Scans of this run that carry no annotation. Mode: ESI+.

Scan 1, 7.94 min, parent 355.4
336.9 100
308.8 82
284.9 77
326.8 44
267.0 39
337.9 36
331.0 21
309.8 20
285.9 19
336.1 15
327.9 15
344.8 11
313.2 10
268.0 8
287.1 8
300.9 7
339.1 7
288.1 7
311.0 7
142.9 6
348.8 6
269.0 6

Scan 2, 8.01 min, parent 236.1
216.9 100
158.9 43
217.9 21
179.0 9
218.9 7
235.8 5
207.0 3
209.0 3
226.7 2
175.0 2
189.0 2
167.0 2
90.8 1
191.1 1
195.9 1
213.9 1

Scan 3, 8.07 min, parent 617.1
598.8 100
597.8 50
570.8 42
599.9 22
569.8 17
548.8 15
503.0 9
571.7 9
616.8 9
588.7 8
580.7 8
520.8 7
538.1 7
547.8 6
555.1 6
593.6 5
587.8 5
589.7 5
586.8 5
585.7 4
607.7 4
606.9 4

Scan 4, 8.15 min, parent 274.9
256.0 100
256.9 77
212.2 23
217.1 23
250.8 18
258.0 14
251.8 13
232.9 13
274.8 13
258.9 11
206.9 11
177.0 8
234.8 7
264.9 6
231.9 6
230.0 6
246.0 5
247.0 5
216.0 5
229.0 5
233.9 4
231.0 4

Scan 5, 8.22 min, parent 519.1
500.8 100
502.9 85
298.7 71
281.0 59
472.7 58
499.8 34
501.9 25
471.8 18
450.8 13
451.7 8
454.9 6
482.8 5
490.8 5
473.8 5
477.3 4
491.8 4
508.9 4
415.0 4
489.9 4
494.8 3
383.1 3
475.2 3

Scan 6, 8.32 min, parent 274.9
256.0 100
256.9 67
217.0 27
212.1 26
250.9 18
257.9 14
251.9 13
232.9 11
274.9 10
207.0 8
231.1 7
234.9 7
258.9 7
232.0 6
206.0 5
230.0 5
246.9 5
229.0 4
265.0 4
228.1 4
203.2 3
248.0 3

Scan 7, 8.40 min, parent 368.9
340.9 100
339.8 53
322.9 48
350.9 27
349.9 25
321.9 22
301.0 19
345.0 17
324.9 13
327.1 13
351.9 9
341.9 6
345.9 5
324.0 5
299.9 4
346.9 3
307.0 3
362.5 2
342.9 2
328.1 2
281.1 2
368.9 2

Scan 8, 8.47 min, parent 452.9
434.8 100
374.8 73
356.8 20
435.8 16
375.8 12
433.9 10
433.4 6
385.1 5
416.8 4
406.9 4
357.9 3
339.0 2
452.9 2
405.9 2
393.2 2
374.3 1
429.2 1
408.0 1
424.9 1

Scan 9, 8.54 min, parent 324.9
306.9 100
305.9 32
300.8 25
324.8 16
278.9 12
282.9 7
257.0 6
320.8 5
297.0 5
301.8 5
308.1 4
302.9 4
281.9 3
281.0 3
278.0 3
289.2 2
280.0 2
314.9 2
283.9 2
295.9 2
252.1 1
256.0 1

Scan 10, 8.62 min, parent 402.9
374.8 100
356.8 23
384.9 23
383.9 15
378.7 8
283.2 6
379.7 3
335.0 3
361.0 3
374.0 3
355.9 2
375.9 2
402.9 2
386.0 2
357.8 1
334.1 1
392.9 1
361.9 1
284.3 1
359.0 1

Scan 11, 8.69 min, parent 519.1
500.8 100
502.9 83
298.7 70
281.0 58
472.8 49
499.9 30
501.9 23
471.8 14
450.9 11
473.8 7
451.9 5
454.9 5
491.8 5
490.8 4
482.6 4
415.1 4
489.8 4
477.3 3
450.0 3
297.0 3
469.8 3
383.1 3

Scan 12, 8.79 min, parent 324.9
306.9 100
305.9 28
300.8 22
324.8 15
278.9 11
283.0 6
257.0 5
301.8 5
320.8 5
308.0 4
297.0 4
303.0 3
281.0 2
281.9 2
283.9 2
314.9 2
289.2 2
296.0 2
278.0 2
280.0 2
252.1 1
284.9 1

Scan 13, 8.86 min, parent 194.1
175.0 100
152.8 59
151.8 41
175.9 24
132.9 23
164.9 15
176.9 14
134.9 14
137.0 7
146.9 6
117.0 6
149.0 5
170.8 5
119.0 5
151.0 4
82.8 4
123.0 4
153.9 4
108.9 3
88.8 3
169.7 3
166.0 3

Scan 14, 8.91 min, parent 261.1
242.9 100
241.9 44
260.8 40
236.8 29
218.8 11
244.0 5
217.0 4
235.0 4
214.9 3
205.1 3
180.0 3
139.0 3
237.9 3
219.9 2
214.1 2
197.9 2
233.0 2
135.0 2
235.9 2
201.0 2
216.1 1
204.1 1

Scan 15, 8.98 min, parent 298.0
271.0 100
210.9 74
278.9 39
225.0 26
274.7 15
281.0 15
280.0 10
228.9 10
256.9 7
253.0 5
250.9 3
268.8 3
227.0 2
161.0 2
226.1 2
273.8 2
261.1 2
186.2 2
179.0 1
158.2 1
197.0 1
237.1 1

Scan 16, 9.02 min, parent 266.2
248.9 100
247.1 91
248.0 58
260.8 23
250.9 21
242.9 20
207.0 18
219.0 17
252.9 16
135.0 16
229.1 15
205.0 14
225.0 12
266.0 12
197.8 12
197.0 9
129.9 9
237.0 9
209.1 9
221.0 9
250.0 9
222.0 8

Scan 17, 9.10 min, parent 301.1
271.0 100
211.0 75
225.0 24
245.0 18
283.0 17
276.7 15
272.0 14
281.9 10
258.8 8
232.8 7
280.9 7
212.0 6
273.0 5
253.1 4
232.0 4
255.0 3
226.1 3
300.8 3
257.1 2
178.9 2
231.0 2
254.0 1

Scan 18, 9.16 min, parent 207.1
184.8 100
166.9 30
189.0 26
130.9 11
188.0 9
135.0 9
178.9 4
161.0 3
149.1 3
134.0 3
190.0 3
165.0 3
137.0 3
163.0 3
206.8 3
147.0 2
151.0 2
133.0 2
191.0 2
123.0 2
73.0 2
183.0 2

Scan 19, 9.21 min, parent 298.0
271.0 100
210.9 72
278.9 39
225.0 23
274.7 22
281.1 16
280.0 13
256.8 12
228.9 8
253.0 5
226.1 3
251.0 3
273.9 3
268.8 3
261.1 2
161.0 2
227.0 2
179.0 2
186.2 2
282.0 1
158.2 1
237.1 1

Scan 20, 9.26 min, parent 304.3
286.9 100
286.0 21
168.8 20
288.1 14
259.1 11
276.8 11
212.2 10
237.1 9
263.8 9
218.9 6
261.0 5
260.0 4
303.9 4
262.9 4
249.0 4
258.1 4
280.9 3
262.0 3
277.9 3
269.1 3
151.1 2
247.1 2

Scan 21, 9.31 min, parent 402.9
374.8 100
384.9 27
356.8 23
383.9 14
378.7 7
283.2 5
335.0 3
379.7 3
374.0 3
361.0 2
375.9 2
386.1 2
402.9 2
355.9 2
361.9 1
367.0 1
392.8 1
358.0 1

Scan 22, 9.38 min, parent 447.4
428.8 100
429.9 29
350.9 17
378.9 14
431.0 11
428.0 10
400.9 8
288.6 5
401.9 4
379.9 3
307.1 3
419.8 3
410.9 3
243.1 3
399.9 3
447.0 3
418.8 2
423.7 2
422.9 2
311.0 2
405.2 2
141.0 2

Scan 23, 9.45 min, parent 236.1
216.9 100
158.9 82
217.9 26
218.9 12
179.0 10
235.8 7
208.9 4
207.0 4
167.0 3
90.8 3
175.0 3
226.8 3
188.9 2
195.8 2
213.9 2
191.1 2
212.9 1
177.1 1
180.0 1
122.9 1
194.9 1

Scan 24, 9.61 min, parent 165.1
119.9 100
101.9 37
146.9 11
121.0 7
145.9 5
102.9 5
107.0 5
57.9 4
136.9 4
122.9 4
108.0 3
108.9 3
105.0 2
122.0 1
119.0 1
105.9 1
94.9 1
133.0 1

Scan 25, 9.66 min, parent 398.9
380.9 100
379.9 42
352.9 17
254.9 15
381.9 14
299.1 8
398.8 8
287.1 7
296.2 7
370.9 7
331.1 6
301.1 5
129.0 5
273.1 5
351.9 5
369.9 5
362.9 4
330.1 4
373.8 3
172.0 3
315.2 3
357.0 2

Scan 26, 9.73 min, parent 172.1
154.9 100
136.9 49
153.0 35
130.8 34
120.8 18
154.0 16
148.8 7
129.9 6
134.9 5
125.0 5
125.8 4
118.9 3
131.9 3
115.9 3
111.0 2
160.3 2
136.0 2
97.0 2
149.9 2
88.0 2
109.0 2
82.9 2

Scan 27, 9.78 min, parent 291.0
271.9 100
272.9 58
242.2 27
290.9 9
243.9 8
222.9 7
274.1 7
266.9 6
259.9 5
122.0 5
221.9 4
249.0 4
234.1 4
262.0 4
246.9 4
245.0 4
263.0 3
246.0 3
280.9 3
243.1 2
220.9 2
233.1 2

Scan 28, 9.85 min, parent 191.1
149.8 100
146.8 54
173.0 37
173.9 31
150.8 29
118.9 20
151.8 20
100.9 14
175.0 14
135.0 11
115.0 10
167.6 8
148.9 7
145.9 6
163.0 6
133.1 5
145.0 4
106.9 4
108.9 4
164.9 4
168.9 4
163.9 4

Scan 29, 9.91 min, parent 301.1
271.0 100
210.9 71
225.0 26
282.9 17
245.0 16
276.7 14
272.0 13
282.0 12
281.0 8
232.7 8
258.8 7
212.0 7
253.0 5
272.9 4
232.0 4
255.0 3
300.9 3
226.0 2
254.1 2
171.0 2
275.9 2
213.0 1

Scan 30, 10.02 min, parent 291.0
271.9 100
272.9 48
242.2 29
243.8 8
222.9 8
221.9 7
290.9 7
266.8 5
246.9 5
249.0 5
122.0 5
259.9 4
274.1 4
262.0 4
280.9 3
263.0 3
246.0 3
245.0 2
234.1 2
233.0 2
221.0 2
243.0 2

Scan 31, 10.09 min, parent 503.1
484.8 100
483.8 35
456.8 17
486.0 16
466.6 10
438.9 10
435.0 8
502.8 6
455.9 6
407.0 5
474.8 4
458.9 3
459.8 3
473.7 3
433.9 3
457.9 2
493.3 2
479.0 2
298.8 2
460.8 2
453.8 2
461.7 2

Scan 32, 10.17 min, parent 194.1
175.0 100
152.8 55
151.8 45
176.0 21
132.9 17
164.9 13
135.0 12
176.9 11
137.0 8
117.0 7
146.9 7
148.9 6
123.0 5
170.8 4
151.0 4
118.9 4
109.0 4
88.8 4
153.9 3
165.9 3
138.0 3
167.0 3

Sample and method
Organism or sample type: Hirudo medicinalis
Acquired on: LTQ FT
Run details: method: data-dependent MS/MS; material: P cell in ganglion
Dataset: Leech Ganglia small metabolites nanoDESI-MS/MS and Standards
